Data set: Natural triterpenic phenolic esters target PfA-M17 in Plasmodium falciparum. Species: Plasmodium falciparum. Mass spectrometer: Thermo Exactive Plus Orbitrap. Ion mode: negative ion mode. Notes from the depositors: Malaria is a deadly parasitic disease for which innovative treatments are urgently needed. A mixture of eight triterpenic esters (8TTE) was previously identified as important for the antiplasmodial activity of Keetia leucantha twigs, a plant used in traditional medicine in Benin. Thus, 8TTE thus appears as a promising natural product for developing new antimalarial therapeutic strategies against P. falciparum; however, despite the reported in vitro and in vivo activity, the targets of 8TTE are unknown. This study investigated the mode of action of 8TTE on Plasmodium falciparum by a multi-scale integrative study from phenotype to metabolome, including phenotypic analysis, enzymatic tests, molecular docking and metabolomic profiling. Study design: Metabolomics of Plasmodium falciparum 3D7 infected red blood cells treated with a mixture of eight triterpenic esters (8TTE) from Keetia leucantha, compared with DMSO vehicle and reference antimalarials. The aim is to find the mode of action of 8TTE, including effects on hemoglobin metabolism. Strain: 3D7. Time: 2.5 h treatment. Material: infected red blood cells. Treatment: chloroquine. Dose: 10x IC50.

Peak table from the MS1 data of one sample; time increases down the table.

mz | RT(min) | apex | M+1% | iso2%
87.045 | 7.32 | 5.7e6 | - | -
194.950 | 7.32 | 2.5e6 | - | -
216.927 | 7.34 | 1.4e6 | - | -
220.942 | 7.34 | 1.2e6 | - | -
194.940 | 7.35 | 1.6e6 | - | -
141.016 | 7.35 | 1.4e6 | - | -
292.931 | 7.35 | 8.0e5 | - | -
178.939 | 7.35 | 6.1e5 | - | -
194.950 | 7.36 | 1.5e6 | - | -
119.034 | 7.36 | 1.4e6 | - | -
174.946 | 7.36 | 6.7e5 | - | -
89.024 | 7.37 | 5.8e5 | - | -
140.976 | 7.38 | 4.6e6 | - | -
194.942 | 7.39 | 2.1e6 | - | -
292.915 | 7.39 | 1.0e6 | - | -
193.035 | 7.41 | 1.1e6 | - | -
245.042 | 7.42 | 2.4e6 | 7 | -
119.034 | 7.42 | 1.5e6 | - | -
122.966 | 7.42 | 1.2e6 | - | -
510.857 | 7.42 | 6.9e5 | - | -
412.881 | 7.43 | 1.4e6 | - | -
116.928 | 7.44 | 1.2e6 | - | -
193.035 | 7.44 | 1.2e6 | 8 | 3
110.975 | 7.44 | 9.2e5 | - | -
103.040 | 7.44 | 8.5e5 | - | -
89.024 | 7.44 | 7.1e5 | - | -
314.904 | 7.45 | 1.1e6 | - | -
261.028 | 7.45 | 1.0e6 | 8 | 7
141.016 | 7.48 | 3.0e6 | - | -
236.077 | 7.48 | 5.9e5 | 9 | -
216.927 | 7.49 | 1.6e6 | - | -
204.123 | 7.49 | 8.4e5 | 12 | -
140.976 | 7.50 | 3.0e6 | - | -
178.972 | 7.50 | 2.3e6 | 3 | -
153.103 | 7.50 | 7.6e5 | 8 | -
208.952 | 7.50 | 6.5e5 | - | -
372.080 | 7.51 | 9.7e5 | 12 | -
274.104 | 7.52 | 2.7e6 | 12 | -
140.976 | 7.52 | 2.6e6 | - | -
484.985 | 7.52 | 2.0e6 | 8 | 3
349.053 | 7.53 | 1.6e6 | 10 | 3
141.016 | 7.55 | 3.7e6 | - | -
549.061 | 7.55 | 7.2e5 | 16 | 5
132.946 | 7.56 | 2.1e6 | - | -
288.217 | 7.56 | 6.2e5 | 16 | 27
402.090 | 7.57 | 2.3e6 | 12 | -
289.212 | 7.57 | 1.2e6 | 14 | -
519.050 | 7.57 | 6.8e5 | 17 | -
150.055 | 7.57 | 6.7e5 | - | -
141.016 | 7.58 | 3.6e6 | 5 | 1
132.946 | 7.59 | 4.5e6 | - | -
260.025 | 7.59 | 1.4e6 | - | -
217.002 | 7.59 | 8.4e5 | 6 | -
264.172 | 7.59 | 7.2e5 | 13 | -
326.988 | 7.61 | 3.2e6 | 5 | 3
134.894 | 7.61 | 1.3e6 | - | -
153.868 | 7.61 | 6.6e5 | - | -
294.998 | 7.62 | 9.3e5 | 7 | 30
134.943 | 7.63 | 2.2e6 | - | -
264.987 | 7.63 | 7.0e5 | 6 | 32
154.928 | 7.64 | 1.4e6 | - | -
265.168 | 7.66 | 3.5e6 | 14 | 34
214.113 | 7.66 | 2.9e6 | 9 | 66
177.040 | 7.67 | 1.1e6 | - | -
197.807 | 7.68 | 5.8e6 | 2 | 39
195.810 | 7.68 | 4.9e6 | 2 | 1
134.943 | 7.68 | 2.4e6 | - | -
141.016 | 7.68 | 1.5e6 | - | -
250.157 | 7.68 | 1.1e6 | 12 | 31
286.134 | 7.68 | 6.5e5 | 14 | 62
316.215 | 7.68 | 6.2e5 | 16 | 35
201.801 | 7.68 | 5.7e5 | - | -
87.045 | 7.69 | 5.2e6 | - | -
119.034 | 7.69 | 7.4e5 | - | -
174.956 | 7.69 | 7.2e5 | - | -
270.139 | 7.69 | 7.2e5 | 13 | 74
272.088 | 7.70 | 1.3e6 | 11 | -
134.894 | 7.70 | 6.1e5 | - | -
319.042 | 7.72 | 1.1e6 | 11 | 2
268.982 | 7.73 | 2.3e6 | 4 | 2
228.964 | 7.74 | 6.2e5 | 4 | 32
343.019 | 7.75 | 2.2e6 | 6 | 3
206.982 | 7.75 | 1.9e6 | 3 | 37
171.002 | 7.75 | 6.6e5 | 4 | -
171.009 | 7.75 | 6.5e5 | 11 | 104
92.928 | 7.78 | 6.2e5 | - | -
326.064 | 7.79 | 8.2e5 | 13 | 33
229.011 | 7.80 | 5.0e6 | 6 | 2
89.024 | 7.80 | 5.0e6 | 8 | -
87.045 | 7.82 | 3.7e6 | - | -
289.032 | 7.82 | 1.7e6 | 7 | 2
125.001 | 7.82 | 9.3e5 | - | -
177.040 | 7.83 | 1.6e6 | 7 | -
126.998 | 7.83 | 8.8e5 | - | -
96.969 | 7.84 | 4.0e6 | - | -
87.045 | 7.84 | 3.9e6 | - | -
322.043 | 7.85 | 1.5e6 | 11 | 1
147.049 | 7.85 | 1.0e6 | 2 | -
259.021 | 7.87 | 5.1e6 | 6 | 2
125.001 | 7.87 | 4.2e6 | 3 | 37
87.045 | 7.87 | 3.7e6 | - | -
125.001 | 7.89 | 4.0e6 | 3 | 38
119.034 | 7.89 | 7.1e5 | - | -
195.810 | 7.92 | 8.7e5 | - | -
119.034 | 7.93 | 7.5e5 | - | -
290.087 | 7.93 | 7.2e5 | - | -
226.144 | 7.93 | 7.1e5 | - | -
87.045 | 7.96 | 3.8e6 | 5 | -
96.969 | 7.96 | 3.1e6 | - | -
260.153 | 8.00 | 4.1e6 | 13 | 1
259.159 | 8.00 | 3.2e6 | - | -
119.034 | 8.00 | 6.9e5 | - | -
92.928 | 8.00 | 6.7e5 | - | -
233.077 | 8.02 | 1.5e6 | 9 | -
257.163 | 8.04 | 4.8e6 | - | -
157.025 | 8.04 | 2.5e6 | 6 | -
203.067 | 8.04 | 8.9e5 | 8 | 1
87.045 | 8.06 | 3.8e6 | - | -
96.969 | 8.06 | 2.2e6 | - | -
92.928 | 8.06 | 6.0e5 | - | -
157.025 | 8.07 | 3.3e6 | 5 | 1
195.810 | 8.09 | 8.8e5 | - | -
128.035 | 8.10 | 1.4e6 | - | -
110.985 | 8.12 | 3.5e6 | - | -
226.144 | 8.12 | 1.2e6 | - | -
126.019 | 8.12 | 5.9e5 | - | -
211.000 | 8.13 | 3.9e6 | 5 | 2
246.977 | 8.13 | 3.7e6 | 6 | 33
370.008 | 8.13 | 2.9e6 | 13 | 34
144.030 | 8.13 | 2.1e6 | - | -
96.969 | 8.17 | 4.2e6 | - | -
197.807 | 8.17 | 3.3e6 | 2 | 48
155.001 | 8.17 | 2.7e6 | 3 | 4
195.810 | 8.17 | 2.4e6 | 2 | -
146.961 | 8.17 | 1.1e6 | - | -
122.975 | 8.17 | 8.1e5 | - | -
144.030 | 8.17 | 5.6e6 | 6 | 1
126.019 | 8.17 | 3.4e6 | 5 | 4
164.011 | 8.17 | 3.3e6 | 6 | 35
129.038 | 8.17 | 3.1e6 | 2 | -
334.032 | 8.17 | 2.3e6 | 11 | 2
171.006 | 8.17 | 7.8e5 | - | -
229.011 | 8.18 | 1.2e6 | 6 | -
119.034 | 8.18 | 1.2e6 | - | -
110.985 | 8.19 | 4.4e6 | 1 | 1
110.985 | 8.21 | 3.5e6 | 1 | 2
132.946 | 8.21 | 1.5e6 | - | -
256.093 | 8.21 | 6.0e5 | - | -
141.016 | 8.22 | 4.9e6 | - | -
287.051 | 8.23 | 1.6e6 | 11 | -
134.894 | 8.23 | 1.4e6 | - | -
204.091 | 8.24 | 1.0e6 | - | -
154.928 | 8.25 | 8.7e5 | - | -
259.021 | 8.27 | 6.7e5 | - | -
103.040 | 8.28 | 1.6e6 | - | -
92.928 | 8.28 | 1.2e6 | - | -
94.925 | 8.28 | 7.9e5 | - | -
168.990 | 8.32 | 3.7e6 | - | -
184.001 | 8.32 | 1.7e6 | 3 | -
267.065 | 8.32 | 1.4e6 | 9 | 5
216.092 | 8.34 | 2.3e6 | - | -
195.042 | 8.34 | 1.6e6 | - | -
249.054 | 8.37 | 5.4e6 | 9 | 5
168.990 | 8.39 | 4.7e6 | 4 | -
218.089 | 8.41 | 1.5e6 | - | -
116.972 | 8.44 | 1.1e6 | - | -
204.085 | 8.44 | 8.5e5 | - | -
284.154 | 8.45 | 6.1e5 | - | -
96.969 | 8.46 | 4.8e6 | - | -
499.251 | 8.47 | 7.5e5 | 21 | -
239.058 | 8.48 | 2.2e6 | 13 | 33
283.069 | 8.50 | 1.2e6 | 10 | 32
211.073 | 8.51 | 1.8e6 | - | -
116.893 | 8.51 | 9.0e5 | - | -
114.895 | 8.51 | 7.4e5 | - | -
218.089 | 8.53 | 1.3e6 | - | -
116.972 | 8.53 | 1.3e6 | 3 | 35
156.990 | 8.53 | 5.8e5 | 5 | -
223.019 | 8.54 | 7.3e5 | - | -
114.895 | 8.55 | 1.8e6 | - | -
213.070 | 8.55 | 6.1e5 | - | -
322.043 | 8.55 | 5.9e5 | 10 | -
116.893 | 8.56 | 2.7e6 | - | -
217.002 | 8.56 | 7.3e5 | 7 | -
114.895 | 8.57 | 2.0e6 | - | -
118.890 | 8.57 | 7.2e5 | - | -
89.024 | 8.58 | 4.2e6 | - | -
116.893 | 8.58 | 2.3e6 | - | -
253.059 | 8.59 | 6.6e5 | 13 | 36
307.073 | 8.59 | 6.3e5 | - | -
217.082 | 8.60 | 1.7e6 | - | -
219.086 | 8.62 | 7.0e5 | - | -
342.052 | 8.62 | 6.3e5 | - | -
306.087 | 8.63 | 6.1e5 | 4 | -
103.040 | 8.64 | 2.1e6 | - | -
306.066 | 8.64 | 1.8e6 | 7 | 4
141.091 | 8.64 | 6.2e5 | - | -
96.969 | 8.66 | 2.7e6 | - | -
226.144 | 8.68 | 7.4e5 | - | -
141.016 | 8.71 | 4.4e6 | - | -
